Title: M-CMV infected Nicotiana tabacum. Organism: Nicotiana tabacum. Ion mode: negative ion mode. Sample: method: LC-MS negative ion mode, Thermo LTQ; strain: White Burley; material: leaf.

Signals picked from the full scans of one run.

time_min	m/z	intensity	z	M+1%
6.11	581.3	1.1e3	-	-
6.11	813.0	1.1e3	-	-
6.12	808.7	4.4e3	1	26
6.12	805.7	3.9e3	1	69
6.12	160.2	3.1e3	-	-
6.12	508.0	3.0e3	-	-
6.12	667.8	2.7e3	-	-
6.12	827.0	2.0e3	-	-
6.12	980.6	1.4e3	-	-
6.12	787.7	1.3e3	-	-
6.12	387.0	1.2e3	-	-
6.12	307.4	1.1e3	-	-
6.12	538.6	1.1e3	-	-
6.12	533.5	1.1e3	-	-
6.12	946.1	1.0e3	-	-
6.12	807.7	5.3e3	-	-
6.12	780.7	4.8e3	-	-
6.12	507.5	4.3e3	-	-
6.12	391.1	2.9e3	-	-
6.12	452.7	2.8e3	-	-
6.12	390.2	2.6e3	-	-
6.12	956.9	2.5e3	-	-
6.12	795.6	2.1e3	-	-
6.12	443.1	2.1e3	-	-
6.12	690.6	1.9e3	-	-
6.12	607.0	1.9e3	-	-
6.12	798.9	1.8e3	-	-
6.12	937.9	1.7e3	-	-
6.12	619.6	1.5e3	-	-
6.12	326.7	1.4e3	-	-
6.12	739.7	1.1e3	-	-
6.12	509.3	1.1e3	-	-
6.13	228.4	3.0e3	-	-
6.13	703.5	2.8e3	-	-
6.13	827.5	2.4e3	-	-
6.13	755.7	2.2e3	-	-
6.13	463.8	2.0e3	-	-
6.13	625.6	1.9e3	-	-
6.13	270.4	1.8e3	-	-
6.13	850.5	1.7e3	-	-
6.13	852.2	1.1e3	-	-
6.13	488.7	8.7e2	-	-
6.14	409.4	5.0e3	1	31
6.14	939.3	4.8e3	1	80
6.14	745.6	3.8e3	-	-
6.14	732.7	3.7e3	-	-
6.14	354.6	3.6e3	-	-
6.14	443.5	2.5e3	-	-
6.14	715.6	2.4e3	-	-
6.14	822.6	2.2e3	-	-
6.14	829.6	2.1e3	-	-
6.14	803.0	2.0e3	-	-
6.14	395.3	1.8e3	-	-
6.14	642.6	1.6e3	-	-
6.14	587.8	1.6e3	-	-
6.14	264.4	1.3e3	-	-
6.14	902.0	1.1e3	-	-
6.14	467.4	1.1e3	-	-
6.14	218.2	1.0e3	-	-
6.14	491.6	8.3e2	-	-
6.14	750.7	7.8e2	-	-
6.15	804.8	4.0e3	-	-
6.15	399.1	2.6e3	-	-
6.15	226.3	2.1e3	-	-
6.15	714.8	2.1e3	-	-
6.15	687.9	1.9e3	-	-
6.15	756.5	1.9e3	-	-
6.15	358.3	1.9e3	-	-
6.15	644.9	1.8e3	-	-
6.15	907.2	1.8e3	-	-
6.15	906.2	1.6e3	-	-
6.15	478.6	1.5e3	-	-
6.15	623.8	1.4e3	-	-
6.15	585.7	1.4e3	-	-
6.15	679.0	1.3e3	-	-
6.15	111.2	3.6e3	-	-
6.15	407.8	3.3e3	-	-
6.15	824.9	2.9e3	-	-
6.15	655.7	2.6e3	-	-
6.15	942.4	2.2e3	-	-
6.15	464.2	2.2e3	-	-
6.15	924.6	2.0e3	-	-
6.15	801.4	1.8e3	-	-
6.15	156.0	1.6e3	-	-
6.15	813.4	1.5e3	-	-
6.15	439.2	1.1e3	-	-
6.16	666.8	3.2e3	-	-
6.16	708.7	2.6e3	-	-
6.16	607.5	2.3e3	-	-
6.16	474.6	2.0e3	-	-
6.16	684.9	2.0e3	-	-
6.16	640.8	2.0e3	-	-
6.16	757.5	1.9e3	-	-
6.16	625.0	1.8e3	-	-
6.16	207.1	1.5e3	-	-
6.16	769.5	1.2e3	-	-
6.16	864.5	1.0e3	-	-
6.17	682.7	3.6e3	-	-
6.17	665.9	3.6e3	-	-
6.17	652.8	3.1e3	-	-
6.17	821.6	2.7e3	-	-
6.17	609.2	2.2e3	-	-
6.17	608.5	2.1e3	-	-
6.17	195.1	1.3e3	-	-
6.17	768.8	1.2e3	-	-
6.17	987.6	1.2e3	-	-
6.17	650.8	4.0e3	-	-
6.17	505.4	3.5e3	-	-
6.17	878.1	1.0e3	-	-
6.18	639.7	2.9e3	-	-
6.18	823.8	2.6e3	-	-
6.18	773.1	2.4e3	-	-
6.18	825.7	2.1e3	-	-
6.18	903.5	1.9e3	-	-
6.18	656.6	1.6e3	-	-
6.18	501.5	1.5e3	-	-
6.18	495.1	1.5e3	-	-
6.18	738.8	1.4e3	-	-
6.18	978.4	1.4e3	-	-
6.18	342.3	1.2e3	-	-
6.18	534.4	1.2e3	-	-
6.18	233.2	7.3e2	-	-
6.19	506.1	4.7e3	-	-
6.19	356.1	3.5e3	-	-
6.19	956.8	2.3e3	1	78
6.19	915.8	1.7e3	-	-
6.19	737.6	1.0e3	-	-
6.20	355.4	3.8e3	-	-
6.20	707.7	2.0e3	-	-
6.20	552.7	1.8e3	-	-
6.20	795.7	1.7e3	-	-
6.20	878.9	1.6e3	-	-
6.20	811.9	1.2e3	-	-
6.20	827.8	7.9e2	-	-
6.20	803.9	3.5e3	-	-
6.20	637.6	2.7e3	-	-
6.20	337.5	2.7e3	-	-
6.20	651.8	2.5e3	-	-
6.20	398.4	2.5e3	-	-
6.20	753.7	2.4e3	-	-
6.20	388.6	2.3e3	-	-
6.20	771.7	2.0e3	-	-
6.20	641.5	1.9e3	-	-
6.20	249.3	1.3e3	-	-
6.20	387.0	1.3e3	-	-
6.20	797.6	1.3e3	-	-
6.20	222.2	1.2e3	-	-
6.20	611.5	1.2e3	-	-
6.20	408.7	1.2e3	-	-
6.20	496.5	9.8e2	-	-
6.20	705.6	9.6e2	-	-
6.20	679.8	9.4e2	-	-
6.20	465.7	9.0e2	-	-
6.20	321.3	8.6e2	-	-
6.21	402.1	4.9e3	-	-
6.21	727.6	2.8e3	-	-
6.21	653.8	2.7e3	-	-
6.21	936.5	2.7e3	-	-
6.21	930.7	2.3e3	-	-
6.21	677.8	2.2e3	-	-
6.21	681.6	2.0e3	-	-
6.21	901.3	2.0e3	1	76
6.21	265.3	1.8e3	-	-
6.21	282.4	1.7e3	-	-
6.21	682.9	1.6e3	-	-
6.21	197.2	1.5e3	-	-
6.21	355.0	1.4e3	-	-
6.21	839.7	1.4e3	-	-
6.21	232.2	1.4e3	-	-
6.21	285.3	1.3e3	-	-
6.21	455.4	1.3e3	-	-
6.21	215.2	1.1e3	-	-
6.21	926.3	9.5e2	-	-
6.22	392.0	4.8e3	-	-
6.22	924.6	4.6e3	-	-
6.22	762.7	4.5e3	-	-
6.22	367.4	4.1e3	-	-
6.22	109.0	3.6e3	-	-
6.22	407.1	3.6e3	-	-
6.22	920.5	2.4e3	-	-
6.22	606.9	2.3e3	-	-
6.22	877.6	2.1e3	-	-
6.22	927.5	2.1e3	-	-
6.22	315.3	2.1e3	-	-
6.22	955.6	1.9e3	-	-
6.22	349.4	1.8e3	-	-
6.22	588.9	1.8e3	-	-
6.22	456.2	1.6e3	-	-
6.22	938.6	1.5e3	-	-
6.22	397.5	1.4e3	-	-
6.22	627.6	1.4e3	-	-
6.22	950.7	1.2e3	-	-
6.22	979.5	1.2e3	-	-
6.22	421.5	1.1e3	-	-
6.22	489.6	9.6e2	-	-
6.22	235.1	8.9e2	-	-
6.23	369.7	5.0e3	-	-
6.23	921.8	4.5e3	-	-
6.23	400.5	3.6e3	-	-
6.23	941.5	3.5e3	-	-
6.23	667.4	3.2e3	1	57
6.23	599.4	2.2e3	-	-
6.23	914.5	2.1e3	-	-
6.23	913.6	2.1e3	-	-
6.23	577.6	2.0e3	-	-
6.23	267.2	1.7e3	-	-
6.23	748.0	1.7e3	-	-
6.23	439.7	1.0e3	-	-
6.23	425.3	7.9e2	-	-
6.23	939.5	5.0e3	1	43
6.23	891.4	4.2e3	-	-
6.23	923.6	3.5e3	-	-
6.23	462.5	3.0e3	-	-
6.23	733.7	2.4e3	-	-
6.23	625.2	2.3e3	1	29
6.23	723.4	2.2e3	-	-
6.23	754.5	1.8e3	-	-
6.23	880.6	1.6e3	1	38
6.23	464.6	1.5e3	-	-
6.23	907.0	1.3e3	-	-
6.23	805.8	1.2e3	-	-
6.23	538.7	1.1e3	-	-
6.23	541.6	9.2e2	-	-
6.23	451.7	7.3e2	-	-
6.24	144.1	5.3e3	-	-
6.24	925.5	2.9e3	1	27
6.24	463.7	2.0e3	-	-
6.24	663.0	2.0e3	-	-
6.24	707.2	1.8e3	-	-
6.24	691.7	1.7e3	-	-
6.24	897.3	1.7e3	-	-
6.24	957.4	1.6e3	-	-
6.24	250.4	1.4e3	-	-
6.24	822.9	1.2e3	-	-
6.24	739.8	1.1e3	-	-
6.24	726.8	9.3e2	-	-
6.24	597.7	7.6e2	-	-
6.24	981.6	7.3e2	-	-
6.24	812.8	6.4e2	-	-
6.25	860.6	3.3e3	-	-
6.25	899.8	3.1e3	-	-
6.25	746.9	1.7e3	-	-
6.25	668.6	1.5e3	-	-
6.25	212.0	1.3e3	-	-
6.25	927.9	9.7e2	-	-
6.25	577.2	8.2e2	-	-
6.25	307.2	7.0e2	-	-
6.25	751.6	6.8e2	-	-
6.26	920.9	3.7e3	-	-
6.26	181.0	2.7e3	-	-
6.26	880.0	2.1e3	1	88
6.26	965.3	1.3e3	-	-
6.26	953.6	8.1e2	-	-
6.26	748.8	7.5e2	-	-
6.26	706.2	6.7e2	-	-
6.26	419.1	9.6e2	-	-
6.26	413.5	6.5e2	-	-
6.27	243.0	4.0e3	-	-
6.27	934.9	2.3e3	-	-
6.27	264.4	1.7e3	-	-
6.28	312.6	1.0e3	-	-
6.28	405.8	8.5e2	-	-
6.28	428.9	7.5e2	-	-
6.28	500.6	6.9e2	-	-
6.28	303.4	6.2e2	-	-
6.29	484.7	1.2e3	-	-
6.29	348.7	1.0e3	-	-
6.29	910.9	1.0e3	-	-
6.29	454.6	8.2e2	-	-
6.29	524.6	8.1e2	-	-
6.29	320.7	6.7e2	-	-
6.29	432.9	1.2e3	-	-
6.29	296.6	9.6e2	-	-
6.29	233.1	7.7e2	-	-
6.30	250.7	5.4e3	1	12
6.30	334.7	2.9e3	-	-
6.30	328.0	1.7e3	-	-
6.30	418.6	1.6e3	-	-
6.30	456.5	1.3e3	-	-
6.30	398.9	9.5e2	-	-
6.30	498.8	7.6e2	1	43
6.30	316.5	7.5e2	-	-
6.30	396.8	6.9e2	-	-
6.30	390.0	6.1e2	-	-
6.31	350.8	1.0e3	-	-
6.31	424.5	6.9e2	-	-
6.31	409.7	5.9e2	-	-
6.32	440.6	2.2e3	-	-
6.32	272.9	1.8e3	-	-
6.32	384.7	8.2e2	-	-
6.32	367.7	7.0e2	-	-
6.32	246.1	6.9e2	-	-
6.32	438.0	6.7e2	-	-
6.32	377.0	6.1e2	-	-
6.32	416.6	5.9e2	-	-
6.33	254.5	5.3e3	-	-
6.33	264.7	2.1e3	-	-
6.33	395.9	7.7e2	-	-
6.33	422.1	6.9e2	-	-
6.33	493.6	6.3e2	-	-
6.33	540.9	6.1e2	-	-
6.34	400.1	9.8e2	-	-
6.34	314.3	8.0e2	-	-
6.34	504.7	7.4e2	-	-
6.34	450.9	6.1e2	-	-
6.34	206.9	1.5e3	-	-
6.34	265.0	1.0e3	-	-
6.34	348.2	1.0e3	-	-
6.34	308.9	9.7e2	-	-
6.34	344.7	9.4e2	-	-
6.34	270.2	8.1e2	-	-
6.34	433.3	8.0e2	-	-
6.35	476.8	9.9e2	-	-
6.35	203.0	9.8e2	-	-
6.35	378.7	9.5e2	-	-
6.35	217.0	8.8e2	-	-
6.35	342.7	7.1e2	-	-
6.35	414.8	7.0e2	-	-
6.35	224.2	6.0e2	-	-
6.35	524.5	6.0e2	1	39
6.36	127.0	3.8e3	-	-
6.36	128.0	2.9e3	-	-
6.36	244.1	1.2e3	-	-
6.36	338.6	1.1e3	-	-
6.36	192.1	1.1e3	-	-
6.36	434.6	9.7e2	-	-
6.36	258.9	8.9e2	-	-
6.36	295.3	8.9e2	-	-
6.36	395.0	7.8e2	-	-
6.36	367.0	7.6e2	-	-
6.36	365.0	7.0e2	-	-
6.36	408.0	6.7e2	-	-
6.36	692.7	6.4e2	-	-
6.36	500.6	6.3e2	-	-
6.36	291.2	6.2e2	-	-
6.37	220.2	1.1e3	-	-
6.37	195.0	1.0e3	-	-
6.37	392.8	9.2e2	-	-
6.37	322.9	8.2e2	-	-
6.37	907.1	8.0e2	-	-
6.37	300.5	6.2e2	-	-
6.37	196.1	6.1e2	-	-
6.37	486.9	6.0e2	-	-
6.38	142.1	1.8e3	-	-
6.38	250.2	1.7e3	-	-
6.38	244.9	1.1e3	-	-
6.38	176.1	9.2e2	-	-
6.38	247.0	7.9e2	-	-
6.38	240.1	6.6e2	-	-
6.38	326.9	6.4e2	-	-
6.38	347.1	6.3e2	-	-
6.39	280.4	9.2e2	-	-
6.39	350.0	7.2e2	-	-
6.39	248.1	5.8e2	-	-
6.40	314.9	8.7e2	-	-
6.40	484.3	5.9e2	-	-
6.41	266.7	1.2e3	-	-
6.41	272.3	1.2e3	-	-
6.41	311.3	7.0e2	-	-
6.42	412.9	5.9e2	-	-
6.42	294.9	6.6e2	-	-
6.43	178.3	2.9e3	-	-
6.43	317.4	9.6e2	-	-
6.44	236.9	1.4e3	-	-
6.44	312.1	6.2e2	-	-
6.48	81.0	3.3e3	-	-
6.48	279.2	8.3e2	-	-
6.49	258.6	8.2e2	-	-
6.50	388.3	6.1e2	-	-
6.51	111.2	2.2e3	-	-
6.52	356.9	6.5e2	-	-
6.53	314.1	6.4e2	-	-
6.54	252.1	6.5e2	-	-
6.56	206.2	1.1e3	-	-
6.56	222.1	1.4e3	-	-
6.56	211.0	1.3e3	-	-
6.56	259.0	6.6e2	-	-
6.57	236.2	1.3e3	-	-
6.59	324.9	6.1e2	-	-
6.63	236.7	2.1e3	-	-
6.64	111.1	2.5e3	-	-
6.64	267.0	6.6e2	-	-
6.64	316.0	6.0e2	-	-
6.65	192.9	1.8e3	-	-
6.65	344.4	6.6e2	-	-
6.69	263.0	5.9e2	-	-
6.71	222.1	1.2e3	-	-
6.76	236.1	8.2e2	-	-
6.82	278.6	7.3e2	-	-
6.84	96.1	1.6e3	-	-
6.84	246.5	5.9e2	-	-
6.89	193.0	9.2e2	-	-
6.89	106.0	8.4e2	-	-
6.90	222.1	1.2e3	-	-
6.99	96.1	1.7e3	-	-
7.02	278.8	7.2e2	-	-
7.08	278.5	6.2e2	-	-
7.23	236.6	6.2e2	-	-
7.29	178.2	1.4e3	-	-
7.43	178.2	1.5e3	-	-
